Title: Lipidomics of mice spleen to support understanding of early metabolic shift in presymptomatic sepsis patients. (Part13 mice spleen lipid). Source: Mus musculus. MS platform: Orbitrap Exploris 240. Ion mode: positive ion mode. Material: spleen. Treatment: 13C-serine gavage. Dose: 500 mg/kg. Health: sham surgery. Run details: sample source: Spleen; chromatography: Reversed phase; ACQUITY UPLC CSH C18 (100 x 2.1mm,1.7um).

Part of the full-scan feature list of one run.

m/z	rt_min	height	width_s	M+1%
243.183	0.55	2.8e7	3	29
485.358	0.55	1.7e7	3	29
384.772	0.56	1.4e7	3	45
202.180	0.57	3.8e7	3	13
388.254	0.57	1.9e7	3	19
365.157	0.57	1.6e7	3	-
432.280	0.57	7.5e6	3	24
409.183	0.57	6.2e6	3	-
476.306	0.57	5.1e6	3	16
371.227	0.57	3.7e6	5	-
283.175	0.58	6.3e7	3	13
316.212	0.58	6.2e7	3	16
344.228	0.58	3.7e7	3	16
300.201	0.58	2.4e7	3	13
327.201	0.58	2.4e7	3	16
239.149	0.58	2.2e7	3	13
321.131	0.58	2.1e7	3	13
277.105	0.58	1.1e7	3	-
305.157	0.58	1.0e7	3	16
300.217	0.58	7.1e6	3	-
261.131	0.58	5.9e6	3	-
272.186	0.58	3.9e6	3	-
230.175	0.58	3.6e6	3	-
599.390	0.59	2.3e7	3	34
309.127	0.59	4.3e6	2	-
526.361	0.59	3.7e6	3	85
221.111	0.60	1.9e8	3	13
238.099	0.61	1.0e9	4	14
207.057	0.61	4.8e7	5	16
220.089	0.61	3.0e7	4	-
441.788	0.61	9.7e6	3	68
222.086	0.61	9.1e6	4	-
202.078	0.62	1.7e7	5	12
430.243	0.63	2.4e7	5	21
713.422	0.67	6.3e6	6	47
205.079	0.71	5.5e7	3	12
471.073	0.71	6.9e6	3	-
473.071	0.71	3.7e6	3	-
267.001	0.71	3.7e6	5	-
393.286	0.72	2.6e7	3	22
449.349	0.73	5.5e7	3	30
453.167	0.73	3.4e7	4	27
376.259	0.73	2.1e7	3	21
652.304	0.73	1.1e7	4	35
446.253	0.73	5.0e6	5	-
477.380	0.73	4.5e6	3	41
415.211	0.74	9.7e8	3	27
488.301	0.74	4.6e8	4	31
432.238	0.74	2.9e8	3	28
460.269	0.74	1.8e8	5	30
474.285	0.74	6.0e7	5	27
846.442	0.74	5.5e7	3	61
281.138	0.74	2.6e7	3	14
202.078	0.74	2.4e7	4	10
458.254	0.74	1.9e7	4	21
295.118	0.74	1.6e7	3	19
437.193	0.74	1.6e7	5	21
397.201	0.74	1.3e7	4	30
867.372	0.74	8.6e6	3	50
502.316	0.74	8.1e6	4	29
299.121	0.74	5.0e6	3	-
203.086	0.74	4.5e6	4	-
851.398	0.74	4.1e6	3	50
516.332	0.75	4.6e6	4	-
736.354	0.77	3.8e6	5	45
250.119	0.78	9.0e6	3	15
390.219	0.82	6.3e6	3	24
288.253	0.85	7.0e6	3	19
245.111	0.86	5.8e6	3	13
470.290	0.87	4.2e6	4	29
223.064	0.89	5.7e6	4	-
506.267	0.89	4.0e6	3	30
288.253	0.94	8.7e6	3	17
568.340	0.99	6.0e6	4	35
746.526	1.04	4.2e6	4	43
526.293	1.04	3.6e6	3	31
544.340	1.05	2.2e7	4	32
702.500	1.05	6.6e6	3	36
297.082	1.07	7.0e7	3	-
223.064	1.07	4.7e7	4	-
389.112	1.07	3.5e7	4	33
299.062	1.07	2.9e7	3	22
371.101	1.07	2.1e7	3	29
298.082	1.07	1.5e7	3	-
520.340	1.07	1.3e7	4	27
299.078	1.07	9.5e6	3	14
411.094	1.07	9.1e6	4	34
658.474	1.07	8.1e6	4	34
225.043	1.07	8.0e6	3	-
281.051	1.07	7.6e6	4	-
427.068	1.07	7.3e6	5	31
224.062	1.07	6.5e6	3	8
225.060	1.07	4.5e6	4	-
355.070	1.07	3.9e6	4	27
434.170	1.08	9.6e6	4	40
614.448	1.08	7.4e6	4	39
502.293	1.09	4.4e6	4	30
570.421	1.10	7.7e6	3	34
526.395	1.13	5.4e6	3	29
330.337	1.30	8.8e6	4	22
400.342	1.32	1.5e7	5	25
522.355	1.33	5.3e6	4	31
496.340	1.35	2.4e7	4	28
317.247	1.37	5.0e6	4	23
426.358	1.40	6.8e6	4	29
529.399	1.41	1.9e7	5	32
463.131	1.42	2.9e8	3	41
371.101	1.42	1.5e8	3	30
297.082	1.42	1.3e8	3	-
223.064	1.42	1.1e8	4	-
445.120	1.42	1.1e8	3	41
299.062	1.42	5.9e7	3	-
480.157	1.42	5.9e7	3	41
508.188	1.42	5.7e7	5	42
298.082	1.42	2.5e7	4	-
355.070	1.42	2.0e7	4	26
485.112	1.42	1.9e7	5	38
299.078	1.42	1.8e7	4	18
281.051	1.42	1.6e7	3	-
501.086	1.42	1.5e7	5	41
224.062	1.42	1.3e7	3	7
225.043	1.42	1.3e7	3	-
300.061	1.42	1.2e7	3	-
225.060	1.42	1.1e7	4	-
522.204	1.42	8.0e6	5	47
301.058	1.42	7.6e6	4	21
467.125	1.42	6.9e6	4	30
429.089	1.42	6.4e6	3	37
227.022	1.42	4.9e6	3	-
248.059	1.42	4.2e6	3	-
202.078	1.43	1.2e7	4	12
531.274	1.43	5.6e6	4	47
548.301	1.43	3.9e6	3	32
468.390	1.43	3.8e6	4	34
604.363	1.44	1.2e7	4	43
424.363	1.48	3.6e6	4	22
654.332	1.57	5.5e6	3	37
358.368	1.83	1.3e7	5	25
428.373	1.87	7.4e6	5	27
524.371	1.92	1.3e7	5	30
575.105	2.00	1.6e7	5	47
559.132	2.00	1.4e7	5	52
445.120	2.00	1.1e7	5	45
297.082	2.00	8.8e6	5	21
315.093	2.00	8.4e6	4	23
298.347	2.00	6.2e6	5	29
554.176	2.02	7.4e8	5	50
371.101	2.02	6.7e8	5	30
537.149	2.02	1.8e8	5	48
582.207	2.02	8.8e7	6	53
519.139	2.02	6.0e7	5	54
355.070	2.02	5.5e7	4	30
223.064	2.02	3.1e7	5	-
202.078	2.02	2.8e7	4	11
299.062	2.02	9.9e6	4	16
225.043	2.02	8.7e6	4	-
375.095	2.02	7.2e6	5	19
203.086	2.02	5.4e6	3	-
281.052	2.02	4.6e6	5	-
568.192	2.02	4.1e6	6	43
482.324	2.02	3.9e6	4	-
596.223	2.03	1.5e7	6	56
224.063	2.03	4.1e6	5	-
284.331	2.06	1.3e7	4	20
692.533	2.16	4.4e6	7	-
686.574	2.18	1.4e7	6	40
353.266	2.18	1.2e7	4	19
745.514	2.18	8.9e6	4	43
515.396	2.18	5.1e6	3	64
415.237	2.18	4.8e6	6	21
691.530	2.19	1.1e7	7	-
371.101	2.24	4.6e7	5	31
355.070	2.24	6.6e6	5	31
440.410	2.25	9.8e7	4	31
658.225	2.91	2.9e7	6	41
241.074	2.91	5.8e6	6	-
652.123	2.91	3.5e6	6	67
670.242	2.92	1.4e7	7	68
224.063	2.92	1.2e7	6	-
299.062	2.92	5.8e6	5	-
684.258	2.92	5.6e6	7	71
642.209	2.92	5.3e6	5	56
628.195	2.93	1.5e9	6	60
371.101	2.93	1.5e8	5	32
223.064	2.93	1.0e8	5	-
611.168	2.93	6.7e7	6	62
445.120	2.93	4.8e7	6	39
593.158	2.93	4.3e7	6	45
355.070	2.93	2.3e7	5	39
225.060	2.93	1.3e7	5	-
633.150	2.93	1.2e7	5	54
225.043	2.93	8.2e6	5	-
429.089	2.93	4.4e6	4	43
656.226	2.94	7.2e7	6	59
202.078	2.94	3.7e7	5	14
649.124	2.94	1.6e7	6	55
389.112	2.94	1.2e7	5	30
203.086	2.94	6.6e6	5	-
297.083	2.94	4.4e6	5	-
801.576	3.15	8.2e6	4	48
443.268	3.15	3.7e6	6	24
381.298	3.16	3.2e7	3	23
742.637	3.16	1.6e7	5	46
747.592	3.16	1.1e7	5	40
739.606	3.16	5.6e6	3	48
557.443	3.16	5.3e6	3	69
741.640	3.16	3.8e6	5	-
359.316	3.16	3.6e6	4	22
614.143	3.20	1.1e7	4	57
550.236	3.22	5.7e6	3	48
445.120	3.24	9.0e7	4	40
522.204	3.24	7.7e7	4	47
429.089	3.24	4.6e6	4	34
554.176	3.27	1.6e7	4	50
519.139	3.27	1.1e7	4	48
468.441	3.28	5.7e7	4	32
524.130	3.28	3.8e6	3	43
371.316	3.33	1.6e7	3	25
393.298	3.33	8.3e6	4	23
444.405	3.33	3.9e6	4	29
416.374	3.33	3.7e6	4	25
371.101	3.43	2.0e7	4	31
478.178	3.43	1.8e7	3	41
723.588	3.46	6.4e6	4	50
538.145	3.46	6.3e6	3	42
362.298	3.46	5.9e6	4	44
630.172	3.47	1.5e7	3	58
658.204	3.47	1.1e7	3	60
595.135	3.47	3.8e6	4	53
538.144	3.58	7.3e7	3	49
521.118	3.58	5.8e7	3	49
368.425	3.58	6.2e6	4	24
566.176	3.58	4.7e6	4	53
723.588	3.63	4.9e6	5	48
504.360	3.69	4.3e6	3	34
532.391	3.70	2.2e7	4	37
459.302	3.70	6.1e6	3	34
476.329	3.70	5.8e6	3	33
540.426	3.72	1.3e7	3	30
758.276	3.74	2.9e7	5	64
702.214	3.75	2.3e9	5	68
202.078	3.75	4.7e7	4	12
667.177	3.75	3.5e7	5	-
445.120	3.75	3.5e7	4	39
685.187	3.75	2.9e7	5	52
371.101	3.75	2.7e7	4	26
669.175	3.75	1.9e7	5	39
744.262	3.75	1.7e7	6	61
223.064	3.75	1.6e7	4	-
723.142	3.75	1.5e7	6	71
355.070	3.75	1.4e7	4	32
429.089	3.75	9.7e6	5	-
297.082	3.75	8.2e6	4	24
203.086	3.75	8.1e6	4	-
299.062	3.75	7.2e6	5	-
359.028	3.75	7.1e6	4	-
463.131	3.75	6.5e6	3	40
225.043	3.75	6.4e6	3	-
689.187	3.75	4.5e6	3	-
430.089	3.75	4.5e6	4	-
285.010	3.75	3.9e6	3	-
268.978	3.75	3.8e6	3	-
730.245	3.76	5.8e7	6	60
668.177	3.76	2.5e7	5	-
315.093	3.76	1.3e7	5	17
707.168	3.76	1.1e7	5	66
729.225	3.76	3.7e6	5	-
593.158	3.78	2.0e7	5	50
628.195	3.80	9.8e6	6	57
656.226	3.81	3.6e6	3	48
338.342	3.94	1.5e7	4	24
675.676	3.94	9.1e6	3	48
340.394	3.94	4.1e6	5	24
688.162	3.95	8.9e6	5	63
669.155	4.05	3.9e6	4	60
667.176	4.12	1.8e7	4	60
595.137	4.12	4.7e6	4	58
705.213	4.12	4.0e6	6	46
596.223	4.16	2.4e8	4	54
519.139	4.16	3.1e7	5	47
624.254	4.16	7.2e6	4	53
503.887	4.18	3.7e6	4	55
762.180	4.35	4.5e7	6	72
790.212	4.40	4.6e6	6	70
552.197	4.46	5.8e7	5	51
371.101	4.46	1.1e7	5	31
445.120	4.46	4.3e6	5	39
801.552	4.52	9.2e6	5	56
822.482	4.52	5.9e6	5	56
612.163	4.56	1.4e8	5	57
595.137	4.56	6.9e6	5	51
554.442	4.60	5.9e6	5	36
552.197	4.73	1.3e7	4	54
389.112	4.75	4.4e6	5	-
776.232	4.77	2.0e9	5	73
804.264	4.77	6.2e7	7	72
202.078	4.77	4.2e7	5	11
741.195	4.77	2.8e7	5	-
742.196	4.77	2.2e7	5	-
743.194	4.77	1.7e7	5	53
797.161	4.77	1.6e7	7	64
371.101	4.77	9.8e6	5	30
445.120	4.77	8.7e6	6	37
203.086	4.77	8.6e6	5	-
777.159	4.77	7.7e6	5	-
817.259	4.77	3.6e6	5	-
832.295	4.78	3.7e7	5	69
818.281	4.78	2.0e7	7	64
299.062	4.78	9.6e6	5	21
355.070	4.78	9.4e6	6	-
781.186	4.78	7.8e6	5	65
359.028	4.78	5.4e6	5	38
429.089	4.78	5.4e6	5	34
790.248	4.78	3.5e6	5	-
803.245	4.79	3.6e6	7	-
726.530	4.81	1.5e7	6	47
670.468	4.82	1.5e7	5	44
552.197	4.86	6.7e6	5	51
762.180	4.93	7.6e7	5	70
790.211	4.94	4.1e6	5	67
836.199	4.97	4.4e6	6	72
568.457	5.02	8.3e6	5	35
686.182	5.27	7.7e6	5	66
762.180	5.31	6.5e7	5	70
790.212	5.31	1.2e7	5	69
804.227	5.31	5.5e6	6	72
783.110	5.31	5.1e6	5	67
767.135	5.31	4.0e6	5	68
854.569	5.39	5.5e6	7	59
670.242	5.43	2.8e8	5	63
593.158	5.43	8.3e6	6	58
912.197	5.43	5.6e6	6	87
698.274	5.44	8.1e6	5	65
762.181	5.56	1.3e7	5	69
790.212	5.56	5.7e6	5	70
912.197	5.68	6.3e6	7	84
940.229	5.68	4.1e6	6	83
612.200	5.68	4.1e6	7	57
686.182	5.75	9.6e7	6	65
742.245	5.75	8.8e6	6	68
780.554	5.75	7.7e6	7	49
730.538	5.75	4.1e6	8	45
830.569	5.76	1.0e7	10	54
836.199	5.78	6.9e6	5	77
912.197	5.84	1.2e7	7	83
940.228	5.85	7.1e6	4	83
968.260	5.85	5.0e6	7	92
654.247	5.85	4.4e6	6	56
626.216	5.88	9.0e7	5	59
371.101	5.88	4.5e6	6	32
762.180	5.98	1.2e7	6	70
756.554	5.99	6.8e6	12	49
593.158	6.00	5.8e6	6	57
685.187	6.09	5.5e6	5	-
686.186	6.09	4.5e6	6	69
806.570	6.10	3.9e7	6	52
702.214	6.10	1.0e7	5	62
815.214	6.15	1.0e7	7	-
299.062	6.15	5.6e6	8	26
852.165	6.15	4.6e6	8	65
906.314	6.16	3.7e7	8	-
907.314	6.16	3.5e7	7	73
893.301	6.16	1.3e7	8	78
871.180	6.16	1.0e7	8	84
891.277	6.16	3.9e6	6	-
850.251	6.17	1.5e9	6	81
878.283	6.17	6.0e7	8	81
816.213	6.17	1.0e7	6	-
355.070	6.17	8.2e6	6	25
852.336	6.17	5.0e6	6	-
371.101	6.17	3.5e6	6	-
202.078	6.18	2.2e7	7	-
817.213	6.18	8.8e6	6	55
203.086	6.18	6.0e6	6	-
359.028	6.18	5.2e6	6	-
892.300	6.19	1.5e7	8	-
877.263	6.19	4.1e6	6	-
626.216	6.27	1.1e7	6	59
702.214	6.31	5.8e7	6	65
595.137	6.31	1.2e7	6	54
723.143	6.31	5.4e6	7	67
685.187	6.32	1.5e7	6	67
744.260	6.32	4.2e6	8	70
730.245	6.33	1.1e7	7	61
782.569	6.35	2.4e7	8	52
754.562	6.35	1.6e7	6	45
836.199	6.35	9.5e6	7	84
698.499	6.36	1.3e7	6	46
626.216	6.47	6.7e6	10	59
702.214	6.56	2.6e8	6	65
595.137	6.56	4.4e7	7	57
730.245	6.56	3.3e7	8	64
667.177	6.56	2.2e7	6	64
685.187	6.56	1.2e7	6	70
744.260	6.56	1.2e7	8	72
723.143	6.56	1.1e7	7	67
651.146	6.56	4.2e6	6	60
758.276	6.56	4.1e6	7	63
707.169	6.57	1.4e7	7	62
563.074	6.57	4.0e6	7	55
